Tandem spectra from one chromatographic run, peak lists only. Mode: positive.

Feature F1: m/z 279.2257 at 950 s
65.0390 ... 0.058
67.0547 ... 0.744
79.0547 ... 0.107
81.0693 ... 1.000
85.0631 ... 0.060
93.0694 ... 0.150
95.0859 ... 0.777
107.0848 ... 0.130
109.1014 ... 0.155
119.0843 ... 0.055
121.1006 ... 0.060
123.1159 ... 0.111
131.0872 ... 0.116
135.1183 ... 0.076
137.1295 ... 0.055
149.0547 ... 0.056
159.1169 ... 0.055
173.1566 ... 0.057

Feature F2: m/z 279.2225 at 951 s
67.0551 ... 0.688
68.0621 ... 0.068
69.0773 ... 0.059
79.0545 ... 0.114
81.0703 ... 1.000
82.0718 ... 0.067
83.0841 ... 0.054
93.0707 ... 0.120
95.0862 ... 0.600
96.0866 ... 0.089
105.0676 ... 0.062
107.0949 ... 0.075
109.1030 ... 0.276
121.0981 ... 0.055
123.1172 ... 0.063
127.0732 ... 0.058
135.1134 ... 0.090
137.1278 ... 0.069

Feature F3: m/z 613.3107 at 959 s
95.0885 ... 0.092
119.0899 ... 0.063
131.0500 ... 1.000
132.0504 ... 0.145
135.0417 ... 0.090
145.0996 ... 0.094
149.0583 ... 0.091
159.1161 ... 0.079
163.0384 ... 0.495
173.1319 ... 0.075
201.1650 ... 0.128
257.2272 ... 0.306
258.2352 ... 0.105
285.2182 ... 0.299
286.2292 ... 0.066
294.0805 ... 0.060
311.0906 ... 0.352
465.2559 ... 0.069

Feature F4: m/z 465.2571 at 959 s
105.0708 ... 0.061
107.0522 ... 0.095
109.0996 ... 0.085
135.0468 ... 0.109
136.0450 ... 0.075
145.1021 ... 0.063
159.1257 ... 0.062
161.1217 ... 0.063
163.0382 ... 1.000
164.0378 ... 0.091
233.1139 ... 0.053
257.2247 ... 0.136
272.9962 ... 0.057
283.2270 ... 0.063
285.2384 ... 0.091
399.2398 ... 0.058
400.6894 ... 0.064
447.3640 ... 0.059

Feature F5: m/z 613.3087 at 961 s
105.0678 ... 0.066
131.0488 ... 1.000
132.0528 ... 0.079
135.0488 ... 0.067
159.1160 ... 0.049
163.0396 ... 0.391
164.0462 ... 0.062
187.1463 ... 0.089
201.1693 ... 0.131
257.2264 ... 0.283
258.2314 ... 0.083
267.2132 ... 0.053
285.2219 ... 0.396
286.2231 ... 0.089
293.0889 ... 0.081
311.0883 ... 0.260
447.2442 ... 0.066
465.2872 ... 0.063

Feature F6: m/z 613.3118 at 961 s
95.0816 ... 0.089
109.1034 ... 0.071
131.0513 ... 1.000
131.0897 ... 0.158
132.0997 ... 0.067
135.0419 ... 0.194
135.1186 ... 0.075
159.1142 ... 0.093
163.0397 ... 0.556
187.1483 ... 0.085
201.1646 ... 0.121
257.2266 ... 0.262
258.2270 ... 0.073
285.2195 ... 0.381
286.2223 ... 0.196
293.0792 ... 0.097
311.0927 ... 0.302
465.2614 ... 0.124

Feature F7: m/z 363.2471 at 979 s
81.0689 ... 1.000
93.0687 ... 0.330
95.0877 ... 0.506
105.0684 ... 0.255
107.0845 ... 0.470
109.0655 ... 0.456
109.1001 ... 0.464
121.1026 ... 0.315
123.1156 ... 0.231
133.1026 ... 0.329
135.1174 ... 0.259
137.0977 ... 0.386
145.1010 ... 0.304
147.1189 ... 0.230
159.1180 ... 0.237
161.1328 ... 0.229
173.1315 ... 0.226
201.1624 ... 0.346

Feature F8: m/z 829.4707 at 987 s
215.1807 ... 0.055
267.2168 ... 0.094
285.2249 ... 0.156
286.2326 ... 0.077
301.2134 ... 0.121
302.2215 ... 0.048
303.2297 ... 1.000
304.2361 ... 0.272
305.2184 ... 0.057
319.2301 ... 0.051
405.2459 ... 0.094

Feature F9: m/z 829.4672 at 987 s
81.0740 ... 0.062
127.1137 ... 0.066
179.1472 ... 0.061
191.0886 ... 0.051
211.1604 ... 0.061
227.1850 ... 0.083
241.1948 ... 0.050
275.2331 ... 0.085
285.2253 ... 0.188
301.2108 ... 0.197
303.2325 ... 1.000
304.2427 ... 0.282
305.2357 ... 0.056
491.2251 ... 0.068
491.3609 ... 0.065

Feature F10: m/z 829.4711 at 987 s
95.0850 ... 0.052
121.1062 ... 0.054
135.1186 ... 0.078
137.0978 ... 0.054
161.1312 ... 0.041
173.1340 ... 0.046
187.1574 ... 0.061
267.2140 ... 0.080
285.2229 ... 0.148
286.2148 ... 0.102
301.2106 ... 0.132
303.2324 ... 1.000
304.2343 ... 0.379
305.2447 ... 0.076
319.2320 ... 0.042
405.2248 ... 0.088
423.2371 ... 0.045
491.2477 ... 0.050

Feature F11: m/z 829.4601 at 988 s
227.1908 ... 0.046
267.2143 ... 0.076
285.2215 ... 0.146
286.2208 ... 0.044
301.2170 ... 0.061
303.2340 ... 1.000
304.2357 ... 0.326
405.2241 ... 0.042
491.2343 ... 0.041
492.2225 ... 0.041

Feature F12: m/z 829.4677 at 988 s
107.0823 ... 0.046
159.1066 ... 0.050
161.1362 ... 0.074
223.1479 ... 0.051
257.2267 ... 0.055
267.2085 ... 0.101
285.2237 ... 0.120
301.2167 ... 0.132
303.2324 ... 1.000
304.2346 ... 0.277
319.2176 ... 0.047
405.2353 ... 0.052
491.2298 ... 0.058

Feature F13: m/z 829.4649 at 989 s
109.0647 ... 0.051
161.1321 ... 0.045
175.1510 ... 0.047
227.1740 ... 0.055
241.1908 ... 0.046
259.2094 ... 0.045
267.2082 ... 0.107
285.2235 ... 0.155
301.2158 ... 0.167
303.2314 ... 1.000
304.2321 ... 0.251
405.2205 ... 0.043
491.2351 ... 0.056

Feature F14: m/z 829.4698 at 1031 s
135.1156 ... 0.064
179.1398 ... 0.058
227.1785 ... 0.075
257.2467 ... 0.060
267.2170 ... 0.095
283.2010 ... 0.147
284.2065 ... 0.089
285.2258 ... 0.103
301.2172 ... 0.624
302.2201 ... 0.144
303.2334 ... 1.000
304.2343 ... 0.199
319.2281 ... 0.067
387.2059 ... 0.139
405.2256 ... 0.090
407.2343 ... 0.058
491.2401 ... 0.062
725.4756 ... 0.087

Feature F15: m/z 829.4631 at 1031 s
81.0690 ... 0.045
147.1172 ... 0.070
161.1313 ... 0.048
267.2058 ... 0.085
283.2096 ... 0.089
285.2148 ... 0.143
286.2211 ... 0.044
301.2185 ... 0.735
302.2177 ... 0.062
303.2311 ... 1.000
304.2326 ... 0.261
319.2318 ... 0.047
387.2332 ... 0.080
405.2249 ... 0.053
407.2404 ... 0.107
491.2447 ... 0.072
492.2291 ... 0.052
725.4612 ... 0.080

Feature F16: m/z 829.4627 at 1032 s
179.1604 ... 0.049
225.1624 ... 0.051
259.2089 ... 0.087
267.2192 ... 0.079
283.2076 ... 0.159
283.2574 ... 0.071
285.2229 ... 0.195
301.2175 ... 0.930
302.2202 ... 0.237
303.2320 ... 1.000
304.2356 ... 0.362
319.2271 ... 0.055
387.2107 ... 0.090
405.2310 ... 0.149
407.2410 ... 0.073
408.2391 ... 0.056
491.2446 ... 0.119
726.4669 ... 0.060

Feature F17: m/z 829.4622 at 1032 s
109.0984 ... 0.060
283.2087 ... 0.122
285.2223 ... 0.082
301.2170 ... 0.632
302.2210 ... 0.165
303.2320 ... 1.000
304.2345 ... 0.203
319.2220 ... 0.077
387.2128 ... 0.109
405.2233 ... 0.085
491.2376 ... 0.063
725.4428 ... 0.057

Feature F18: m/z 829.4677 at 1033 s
267.2086 ... 0.053
283.2063 ... 0.083
285.2247 ... 0.149
301.2141 ... 0.597
302.2169 ... 0.252
303.2314 ... 1.000
304.2346 ... 0.167
319.2356 ... 0.063
387.2053 ... 0.098
405.2213 ... 0.106
407.2426 ... 0.042
491.2401 ... 0.055
707.4479 ... 0.055

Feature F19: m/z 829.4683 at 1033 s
161.1288 ... 0.046
267.2037 ... 0.084
283.2088 ... 0.101
285.2204 ... 0.114
301.2172 ... 0.697
302.2191 ... 0.180
303.2316 ... 1.000
304.2379 ... 0.139
387.2159 ... 0.087
405.2349 ... 0.062
407.2473 ... 0.055
491.2202 ... 0.094
707.4348 ... 0.041
725.4553 ... 0.061

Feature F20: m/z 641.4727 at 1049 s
109.1018 ... 0.137
111.1174 ... 0.107
123.1162 ... 0.094
137.1337 ... 0.094
149.0600 ... 0.094
179.1077 ... 0.470
193.1224 ... 0.367
201.1657 ... 0.177
205.1238 ... 0.092
207.1381 ... 0.126
219.1385 ... 0.250
233.1526 ... 0.182
247.1692 ... 0.273
257.2268 ... 1.000
258.2287 ... 0.195
285.2223 ... 0.393
303.2321 ... 0.924
304.2368 ... 0.215

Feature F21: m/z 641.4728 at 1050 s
95.0873 ... 0.108
111.1162 ... 0.131
137.1332 ... 0.095
165.0924 ... 0.089
179.1073 ... 0.444
193.1216 ... 0.337
201.1631 ... 0.175
205.1226 ... 0.091
207.1396 ... 0.139
219.1396 ... 0.282
233.1564 ... 0.105
247.1696 ... 0.247
257.2264 ... 1.000
258.2297 ... 0.211
285.2222 ... 0.338
286.2211 ... 0.106
303.2325 ... 0.934
304.2373 ... 0.176

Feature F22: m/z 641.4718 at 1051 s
109.1016 ... 0.117
149.0610 ... 0.084
165.0921 ... 0.082
179.1071 ... 0.568
191.1094 ... 0.086
193.1244 ... 0.282
201.1634 ... 0.207
205.1227 ... 0.135
207.1385 ... 0.109
219.1384 ... 0.279
233.1566 ... 0.098
247.1705 ... 0.306
257.2266 ... 1.000
258.2328 ... 0.168
285.2223 ... 0.420
286.2234 ... 0.103
303.2320 ... 0.989
304.2371 ... 0.211

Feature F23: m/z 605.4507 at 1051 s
95.0840 ... 0.258
109.1007 ... 0.204
111.1170 ... 0.245
149.0589 ... 0.243
179.1100 ... 0.394
187.1444 ... 0.210
191.1077 ... 0.248
193.1242 ... 0.333
201.1658 ... 0.317
219.1382 ... 0.214
233.1499 ... 0.224
247.1663 ... 0.375
257.2283 ... 1.000
258.2307 ... 0.194
285.2223 ... 0.651
303.2331 ... 0.874
304.2323 ... 0.204
304.2705 ... 0.186

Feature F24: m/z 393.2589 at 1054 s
81.0694 ... 0.971
93.0701 ... 0.664
95.0862 ... 1.000
105.0693 ... 0.415
107.0849 ... 0.712
109.1010 ... 0.740
119.0865 ... 0.398
121.1020 ... 0.632
123.1179 ... 0.341
133.1021 ... 0.343
135.1163 ... 0.504
137.1311 ... 0.257
147.1181 ... 0.369
149.1328 ... 0.586
161.1312 ... 0.285
163.1514 ... 0.522
175.1501 ... 0.241
376.2591 ... 0.255

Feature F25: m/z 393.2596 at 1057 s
81.0703 ... 0.925
93.0696 ... 0.471
95.0857 ... 0.995
105.0698 ... 0.352
107.0866 ... 0.676
109.1013 ... 1.000
119.0866 ... 0.370
121.1017 ... 0.706
123.1184 ... 0.712
133.1018 ... 0.417
135.1162 ... 0.686
137.1307 ... 0.302
147.1189 ... 0.530
149.1335 ... 0.562
161.1318 ... 0.321
163.1502 ... 0.306
175.1467 ... 0.324
215.1803 ... 0.307

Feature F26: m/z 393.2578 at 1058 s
67.0547 ... 0.247
69.0698 ... 0.278
81.0702 ... 0.611
93.0698 ... 0.492
95.0854 ... 1.000
105.0695 ... 0.402
107.0866 ... 0.664
109.1023 ... 0.684
119.0855 ... 0.410
121.1011 ... 0.754
123.1161 ... 0.568
133.1010 ... 0.359
135.1174 ... 0.400
147.1179 ... 0.335
149.1333 ... 0.576
161.1325 ... 0.271
175.1498 ... 0.241
215.1797 ... 0.288

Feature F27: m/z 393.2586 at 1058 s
81.0700 ... 0.823
93.0714 ... 0.418
95.0860 ... 1.000
105.0714 ... 0.342
107.0859 ... 0.695
109.1020 ... 0.775
119.0851 ... 0.393
121.1023 ... 0.621
123.1182 ... 0.472
133.1007 ... 0.343
135.1186 ... 0.388
147.1167 ... 0.393
149.1327 ... 0.524
161.1322 ... 0.304
163.1472 ... 0.276
175.1492 ... 0.254
201.1621 ... 0.281
215.1774 ... 0.318

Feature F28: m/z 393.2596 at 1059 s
79.0530 ... 0.212
81.0694 ... 0.957
93.0689 ... 0.367
95.0858 ... 1.000
105.0706 ... 0.284
107.0871 ... 0.546
109.1019 ... 0.707
119.0859 ... 0.305
121.1016 ... 0.808
123.1169 ... 0.443
133.1009 ... 0.326
135.1158 ... 0.321
147.1192 ... 0.313
149.1317 ... 0.561
161.1316 ... 0.213
163.1486 ... 0.289
175.1490 ... 0.230
215.1814 ... 0.229

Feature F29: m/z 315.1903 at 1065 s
67.0537 ... 0.242
69.0717 ... 0.055
81.0697 ... 0.069
95.0857 ... 0.041
109.1005 ... 1.000
110.1045 ... 0.119
189.0886 ... 0.053
207.1062 ... 0.068
208.1025 ... 0.050

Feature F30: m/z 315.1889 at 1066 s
67.0540 ... 0.397
81.0692 ... 0.068
109.1018 ... 1.000
110.1054 ... 0.071
147.1053 ... 0.049
156.1283 ... 0.050
161.1031 ... 0.051
189.0959 ... 0.069
191.0921 ... 0.065
207.1003 ... 0.165
231.1059 ... 0.059

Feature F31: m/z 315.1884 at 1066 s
67.0541 ... 0.176
81.0705 ... 0.041
109.1015 ... 1.000
110.1039 ... 0.098
157.1120 ... 0.052
189.0910 ... 0.054
206.1027 ... 0.042
207.1042 ... 0.127
231.1121 ... 0.070

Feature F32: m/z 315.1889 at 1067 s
67.0560 ... 0.100
81.0713 ... 0.123
109.1012 ... 1.000
110.1059 ... 0.129
159.0906 ... 0.044
189.0899 ... 0.091
203.1048 ... 0.043
207.1043 ... 0.074

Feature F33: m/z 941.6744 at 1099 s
177.1694 ... 0.082
217.1605 ... 0.060
223.1703 ... 0.084
235.1693 ... 0.389
236.1710 ... 0.068
249.1853 ... 0.112
407.3249 ... 0.151
425.3401 ... 0.166
426.3552 ... 0.104
435.3202 ... 0.154
453.3373 ... 0.796
453.4086 ... 0.154
454.3428 ... 0.210
471.3481 ... 1.000
472.3504 ... 0.238
473.3633 ... 0.067
476.5197 ... 0.056
785.1890 ... 0.050

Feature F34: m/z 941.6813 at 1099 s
177.1617 ... 0.094
207.1715 ... 0.065
217.1657 ... 0.094
221.1894 ... 0.075
223.1703 ... 0.116
235.1710 ... 0.405
236.2479 ... 0.064
249.1764 ... 0.074
263.1760 ... 0.064
407.3326 ... 0.192
425.3372 ... 0.309
426.3585 ... 0.072
435.3226 ... 0.213
436.3323 ... 0.135
453.3405 ... 0.990
454.3324 ... 0.322
471.3474 ... 1.000
472.3476 ... 0.454

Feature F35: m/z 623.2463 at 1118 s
81.0697 ... 0.066
287.1933 ... 0.057
303.2289 ... 0.064
435.2344 ... 0.055
436.7874 ... 0.065
545.2455 ... 0.065
605.2188 ... 0.239
606.2500 ... 0.201
623.2528 ... 1.000

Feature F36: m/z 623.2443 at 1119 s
149.1247 ... 0.062
319.2045 ... 0.061
534.4647 ... 0.061
545.2136 ... 0.121
546.2269 ... 0.065
563.3132 ... 0.052
605.2526 ... 0.312
606.2520 ... 0.135
607.2643 ... 0.090
623.2513 ... 1.000

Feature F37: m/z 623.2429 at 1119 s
125.0834 ... 0.055
499.2239 ... 0.048
501.2393 ... 0.083
545.2090 ... 0.082
545.2631 ... 0.071
545.3756 ... 0.053
546.2163 ... 0.058
546.2648 ... 0.055
573.1995 ... 0.075
605.2391 ... 0.495
606.2534 ... 0.126
606.3940 ... 0.060
623.2484 ... 1.000

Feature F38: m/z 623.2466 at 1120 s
287.2138 ... 0.044
545.2321 ... 0.102
546.2214 ... 0.056
564.2255 ... 0.047
573.1938 ... 0.053
574.2626 ... 0.080
595.2465 ... 0.043
596.2430 ... 0.046
605.2367 ... 0.356
606.2334 ... 0.171
607.2410 ... 0.057
623.2494 ... 1.000

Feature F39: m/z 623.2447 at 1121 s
301.2226 ... 0.040
545.1843 ... 0.060
546.2180 ... 0.064
605.2428 ... 0.382
606.2407 ... 0.122
623.2475 ... 1.000

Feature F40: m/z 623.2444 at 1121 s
285.2357 ... 0.128
545.2222 ... 0.148
546.2190 ... 0.157
605.2366 ... 1.000
606.2429 ... 0.324

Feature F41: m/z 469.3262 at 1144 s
119.0833 ... 0.050
147.1154 ... 0.055
149.1379 ... 0.047
163.1526 ... 0.058
177.1604 ... 0.077
187.1501 ... 0.092
189.1678 ... 0.148
193.1656 ... 0.068
205.1619 ... 0.086
207.1770 ... 0.305
219.1708 ... 0.068
233.1537 ... 1.000
234.1564 ... 0.232
235.1649 ... 0.068
423.3203 ... 0.192
424.3279 ... 0.071
425.3374 ... 0.079
451.3187 ... 0.059

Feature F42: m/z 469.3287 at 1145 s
175.1477 ... 0.073
177.1652 ... 0.056
187.1465 ... 0.079
189.1641 ... 0.119
205.1587 ... 0.102
207.1744 ... 0.326
208.1779 ... 0.047
233.1555 ... 1.000
234.1594 ... 0.173
235.1674 ... 0.087
249.1802 ... 0.046
423.3270 ... 0.161
424.3360 ... 0.051
425.3321 ... 0.041

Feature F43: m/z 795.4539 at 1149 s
83.0873 ... 0.082
135.1152 ... 0.064
137.0967 ... 0.068
161.1305 ... 0.078
257.2220 ... 0.073
267.2156 ... 0.124
273.2726 ... 0.052
279.2044 ... 0.053
285.2260 ... 0.213
302.2836 ... 0.053
303.2360 ... 1.000
304.2368 ... 0.294
321.2413 ... 0.141
335.2098 ... 0.059
371.2236 ... 0.294
372.2238 ... 0.068
560.5087 ... 0.063
673.4321 ... 0.068

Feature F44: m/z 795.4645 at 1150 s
161.1332 ... 0.048
267.2133 ... 0.089
275.2304 ... 0.041
285.2238 ... 0.131
303.2333 ... 1.000
304.2353 ... 0.188
321.2352 ... 0.106
371.2187 ... 0.357
372.2195 ... 0.047
475.2386 ... 0.067
673.4845 ... 0.050

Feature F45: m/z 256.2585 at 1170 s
69.0722 ... 0.166
72.0533 ... 0.093
74.0626 ... 0.169
81.0704 ... 0.084
83.0842 ... 0.086
85.1036 ... 0.083
88.0752 ... 1.000
102.0914 ... 0.495
116.1088 ... 0.218
130.1235 ... 0.132

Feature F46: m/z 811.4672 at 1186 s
107.0843 ... 0.041
173.1237 ... 0.044
203.1413 ... 0.043
267.2086 ... 0.128
268.2138 ... 0.060
275.2375 ... 0.065
285.2276 ... 0.132
303.2301 ... 1.000
304.2390 ... 0.297

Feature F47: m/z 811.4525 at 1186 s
107.1009 ... 0.043
109.0954 ... 0.041
135.1199 ... 0.061
267.2122 ... 0.083
285.2214 ... 0.238
286.2248 ... 0.063
303.2337 ... 1.000
304.2341 ... 0.281
509.2448 ... 0.059
811.4560 ... 0.043

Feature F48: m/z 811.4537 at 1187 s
259.2012 ... 0.056
267.2095 ... 0.098
268.2140 ... 0.045
275.2699 ... 0.041
285.2181 ... 0.153
303.2321 ... 1.000
304.2367 ... 0.152
509.2479 ... 0.043

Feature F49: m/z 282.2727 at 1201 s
69.0693 ... 1.000
71.0859 ... 0.233
79.0539 ... 0.238
81.0698 ... 0.360
83.0854 ... 0.966
85.1018 ... 0.151
86.0613 ... 0.171
93.0729 ... 0.315
95.0861 ... 0.324
97.0657 ... 0.276
97.1009 ... 0.576
100.0745 ... 0.367
107.0846 ... 0.222
111.0818 ... 0.209
111.1177 ... 0.188
114.0915 ... 0.260
121.1015 ... 0.245
135.1156 ... 0.206

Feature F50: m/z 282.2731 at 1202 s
69.0696 ... 1.000
71.0845 ... 0.239
81.0703 ... 0.343
83.0862 ... 0.971
86.0598 ... 0.203
93.0695 ... 0.242
95.0859 ... 0.368
97.0650 ... 0.244
97.1013 ... 0.627
100.0771 ... 0.196
107.0853 ... 0.168
109.1040 ... 0.163
111.0808 ... 0.243
114.0932 ... 0.298
121.1012 ... 0.292
128.1068 ... 0.150
135.1178 ... 0.151
149.1333 ... 0.148

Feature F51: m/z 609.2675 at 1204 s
313.2628 ... 0.059
521.2816 ... 0.055
550.2468 ... 0.053
591.2501 ... 0.107
609.2720 ... 1.000

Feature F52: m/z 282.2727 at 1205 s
67.0553 ... 0.175
69.0697 ... 1.000
71.0853 ... 0.396
72.0823 ... 0.203
81.0706 ... 0.400
83.0846 ... 0.986
86.0611 ... 0.204
93.0683 ... 0.294
95.0850 ... 0.346
97.0667 ... 0.193
97.1009 ... 0.572
100.0759 ... 0.484
107.0836 ... 0.250
111.0801 ... 0.261
114.0918 ... 0.349
121.1014 ... 0.249
125.0944 ... 0.196
135.1139 ... 0.211

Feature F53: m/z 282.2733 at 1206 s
69.0692 ... 0.775
71.0871 ... 0.316
79.0521 ... 0.179
81.0718 ... 0.333
83.0853 ... 1.000
85.1018 ... 0.154
86.0598 ... 0.198
95.0837 ... 0.277
97.0649 ... 0.234
97.1023 ... 0.470
100.0759 ... 0.268
107.0845 ... 0.213
109.0997 ... 0.173
111.0796 ... 0.292
111.1175 ... 0.237
114.0921 ... 0.309
121.1033 ... 0.202
149.1316 ... 0.205

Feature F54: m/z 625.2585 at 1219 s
133.1157 ... 0.306
201.1499 ... 0.365
273.1972 ... 0.347
504.2514 ... 0.306
538.2539 ... 1.000
539.2841 ... 0.453
540.2542 ... 0.406
563.2373 ... 0.318
565.2438 ... 0.565
566.2708 ... 0.653
581.2814 ... 0.294
582.2797 ... 0.577
607.2555 ... 0.530
608.2501 ... 0.406
608.3516 ... 0.341
623.4177 ... 0.294

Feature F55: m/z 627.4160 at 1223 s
119.0823 ... 0.082
133.1063 ... 0.073
137.1265 ... 0.074
175.1103 ... 0.073
221.1167 ... 0.113
271.1669 ... 0.191
285.2191 ... 0.129
287.2520 ... 0.073
289.1709 ... 0.106
303.2299 ... 0.455
304.2463 ... 0.078
510.1500 ... 0.084
538.2514 ... 0.126
539.2721 ... 0.149
565.2441 ... 0.116
566.2653 ... 0.185
608.2606 ... 0.121
625.2704 ... 1.000

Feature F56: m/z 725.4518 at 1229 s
81.0670 ... 0.087
133.1067 ... 0.044
161.1339 ... 0.069
175.1484 ... 0.064
185.1340 ... 0.050
207.1410 ... 0.084
227.2056 ... 0.045
246.1312 ... 0.043
259.2049 ... 0.059
265.1953 ... 0.044
267.2178 ... 0.081
275.2253 ... 0.044
283.2095 ... 0.064
285.2214 ... 0.181
286.2224 ... 0.056
301.2148 ... 0.192
303.2327 ... 1.000
304.2366 ... 0.289

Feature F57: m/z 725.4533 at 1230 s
109.0654 ... 0.095
109.0975 ... 0.065
133.1003 ... 0.049
135.1199 ... 0.065
138.0896 ... 0.047
149.1306 ... 0.069
161.1344 ... 0.065
199.1422 ... 0.053
227.1764 ... 0.049
265.1863 ... 0.046
267.2152 ... 0.071
275.2383 ... 0.052
285.2209 ... 0.167
301.2184 ... 0.369
302.2183 ... 0.076
303.2322 ... 1.000
304.2372 ... 0.240
305.2365 ... 0.048

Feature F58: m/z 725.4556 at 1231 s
81.0698 ... 0.076
107.0847 ... 0.062
135.1196 ... 0.061
211.1466 ... 0.046
259.2041 ... 0.046
267.2087 ... 0.161
283.2201 ... 0.074
285.2194 ... 0.209
286.2173 ... 0.056
301.2159 ... 0.211
303.2316 ... 1.000
304.2326 ... 0.253
305.2376 ... 0.046

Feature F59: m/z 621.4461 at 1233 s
105.0689 ... 0.098
131.0855 ... 0.152
145.0995 ... 0.227
171.1144 ... 0.105
189.0939 ... 0.111
201.1649 ... 0.167
255.2112 ... 0.297
257.2282 ... 0.184
258.2255 ... 0.134
273.2217 ... 0.464
285.2250 ... 0.356
286.2246 ... 0.121
301.2178 ... 0.327
302.2184 ... 0.130
603.4395 ... 1.000
603.5775 ... 0.100
604.4460 ... 0.480
605.4479 ... 0.114

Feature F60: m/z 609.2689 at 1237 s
286.2375 ... 0.058
485.2177 ... 0.073
559.2368 ... 0.085
591.2504 ... 0.149
592.2559 ... 0.050
609.2736 ... 1.000

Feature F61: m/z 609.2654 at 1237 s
203.1814 ... 0.019
283.1898 ... 0.018
487.2476 ... 0.021
488.0975 ... 0.021
531.2481 ... 0.024
550.3162 ... 0.018
591.2536 ... 0.137
591.3656 ... 0.032
592.2549 ... 0.039
609.2695 ... 1.000

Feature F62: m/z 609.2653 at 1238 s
281.2204 ... 0.010
531.2374 ... 0.025
550.2759 ... 0.010
559.2397 ... 0.017
591.2558 ... 0.124
592.2566 ... 0.086
592.3569 ... 0.022
593.2614 ... 0.015
609.2711 ... 1.000

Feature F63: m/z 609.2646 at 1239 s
365.2820 ... 0.006
531.2415 ... 0.013
532.2290 ... 0.005
549.2648 ... 0.006
550.2568 ... 0.007
559.2493 ... 0.011
560.2612 ... 0.007
561.2776 ... 0.007
577.2191 ... 0.005
577.9517 ... 0.005
591.2576 ... 0.123
591.4954 ... 0.005
592.2596 ... 0.041
593.2568 ... 0.008
609.2692 ... 1.000

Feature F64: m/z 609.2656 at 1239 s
485.2413 ... 0.006
531.2236 ... 0.014
550.2516 ... 0.008
559.2343 ... 0.012
560.2198 ... 0.006
591.2588 ... 0.108
592.2598 ... 0.036
593.2507 ... 0.008
609.2710 ... 1.000

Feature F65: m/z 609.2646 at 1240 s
531.2508 ... 0.012
532.2452 ... 0.006
550.2440 ... 0.009
559.2431 ... 0.010
591.2556 ... 0.103
592.2620 ... 0.040
593.2852 ... 0.006
609.2701 ... 1.000

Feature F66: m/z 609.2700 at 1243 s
531.2479 ... 0.011
532.2383 ... 0.007
550.2627 ... 0.007
559.2267 ... 0.008
577.2220 ... 0.006
591.2578 ... 0.111
591.4297 ... 0.006
592.2607 ... 0.032
609.2700 ... 1.000

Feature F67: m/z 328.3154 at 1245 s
57.0696 ... 0.041
62.0597 ... 1.000
63.0696 ... 0.056
67.0557 ... 0.053
69.0696 ... 0.059
71.0857 ... 0.431
81.0679 ... 0.113
83.0855 ... 0.062
85.1012 ... 0.292
95.0861 ... 0.222
97.1123 ... 0.078
99.1170 ... 0.045
109.1032 ... 0.085
123.1179 ... 0.049
310.3072 ... 0.208
311.2950 ... 0.266
312.2902 ... 0.103

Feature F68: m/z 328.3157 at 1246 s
62.0608 ... 1.000
63.0633 ... 0.043
67.0536 ... 0.043
69.0723 ... 0.041
71.0851 ... 0.412
72.0896 ... 0.044
81.0691 ... 0.114
83.0867 ... 0.136
84.0868 ... 0.048
85.1000 ... 0.280
95.0849 ... 0.244
97.1058 ... 0.118
99.1169 ... 0.095
109.0993 ... 0.086
113.1334 ... 0.056
310.3121 ... 0.183
311.2981 ... 0.291
312.3008 ... 0.130

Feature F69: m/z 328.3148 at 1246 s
57.0711 ... 0.040
62.0603 ... 1.000
63.0616 ... 0.043
67.0537 ... 0.083
69.0704 ... 0.071
71.0856 ... 0.282
81.0695 ... 0.130
83.0866 ... 0.068
85.1005 ... 0.386
95.0856 ... 0.285
97.1024 ... 0.103
109.1040 ... 0.099
111.1151 ... 0.053
310.3071 ... 0.279
311.2951 ... 0.199
312.2953 ... 0.073

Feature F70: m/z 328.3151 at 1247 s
62.0600 ... 1.000
63.0631 ... 0.057
67.0540 ... 0.062
69.0676 ... 0.076
71.0858 ... 0.400
72.0971 ... 0.048
81.0697 ... 0.124
83.0870 ... 0.096
85.1002 ... 0.334
95.0861 ... 0.277
97.1011 ... 0.112
99.1171 ... 0.048
109.1021 ... 0.124
111.1164 ... 0.053
123.1174 ... 0.062
310.3101 ... 0.191
311.2976 ... 0.235
312.2958 ... 0.070

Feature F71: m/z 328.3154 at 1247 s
57.0708 ... 0.044
62.0602 ... 1.000
63.0640 ... 0.064
67.0555 ... 0.047
69.0692 ... 0.075
71.0855 ... 0.479
72.0876 ... 0.051
81.0694 ... 0.191
83.0845 ... 0.110
85.1019 ... 0.299
95.0858 ... 0.146
97.1065 ... 0.073
109.1017 ... 0.164
111.1157 ... 0.055
310.3117 ... 0.188
311.2964 ... 0.268

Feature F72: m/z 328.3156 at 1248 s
62.0599 ... 1.000
67.0561 ... 0.081
69.0699 ... 0.072
71.0858 ... 0.349
81.0703 ... 0.149
83.0866 ... 0.083
85.1015 ... 0.341
86.1070 ... 0.057
95.0859 ... 0.226
97.1044 ... 0.069
109.1009 ... 0.143
123.1145 ... 0.045
137.1320 ... 0.052
310.3102 ... 0.253
311.2979 ... 0.258

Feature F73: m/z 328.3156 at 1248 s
62.0603 ... 1.000
67.0545 ... 0.046
69.0695 ... 0.075
71.0863 ... 0.374
81.0703 ... 0.095
83.0835 ... 0.099
85.1014 ... 0.256
95.0852 ... 0.238
97.1029 ... 0.117
109.1018 ... 0.094
111.1175 ... 0.049
310.3098 ... 0.222
311.2961 ... 0.304
312.2920 ... 0.052

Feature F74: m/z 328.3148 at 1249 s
62.0601 ... 1.000
63.0623 ... 0.051
71.0849 ... 0.399
81.0709 ... 0.108
83.0849 ... 0.061
85.1017 ... 0.300
95.0856 ... 0.235
97.1036 ... 0.087
99.1154 ... 0.045
109.0994 ... 0.144
111.1146 ... 0.052
123.1166 ... 0.055
310.3116 ... 0.232
311.2970 ... 0.322
312.2992 ... 0.051

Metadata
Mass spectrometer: micrOTOF-Q II
Run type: pooled QC
Project: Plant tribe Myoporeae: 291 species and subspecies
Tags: Eremophila, Scrophulariaceae, Myoporeae, diterpenoid, serrulatane, viscidane
Accession: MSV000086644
